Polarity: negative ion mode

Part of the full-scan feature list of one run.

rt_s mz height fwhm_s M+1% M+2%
900 467.322 2.8e1 5 - -
900 709.545 2.0e1 4 - -
902 138.869 2.1e1 4 - -
902 509.355 1.6e1 4 - -
902 184.861 1.4e1 4 - -
903 831.628 4.7e1 17 - -
903 138.875 3.1e1 14 - -
903 466.339 2.2e1 5 - -
904 845.620 3.5e1 7 - -
904 162.841 3.3e1 6 - -
904 112.986 2.4e1 16 - -
904 671.531 1.8e1 4 - -
905 180.858 2.0e1 5 - -
905 134.887 9.0e1 5 - -
905 699.510 4.4e1 5 - -
905 195.810 2.3e1 3 - -
905 321.217 1.8e1 6 - -
905 159.870 1.7e1 3 - -
906 263.165 5.7e1 17 - -
906 667.502 3.2e1 6 - -
906 669.512 7.0e1 8 - -
906 700.498 2.3e1 10 - -
907 492.114 3.3e1 3 - -
907 325.184 6.8e1 42 - -
907 112.983 2.3e1 3 - -
907 486.296 1.4e1 5 - -
908 406.272 9.0e1 12 - -
908 527.443 2.5e1 5 - -
908 180.866 1.9e1 2 - -
908 839.387 1.8e1 5 - -
908 467.311 2.9e1 5 - -
908 599.442 2.7e1 3 - -
908 153.872 1.6e1 6 - -
908 219.847 1.6e1 6 - -
909 114.933 2.5e1 3 - -
909 808.374 2.1e1 5 - -
909 707.539 2.9e1 4 - -
909 352.291 2.8e1 4 - -
909 423.305 1.5e1 5 - -
910 293.179 7.7e1 24 - -
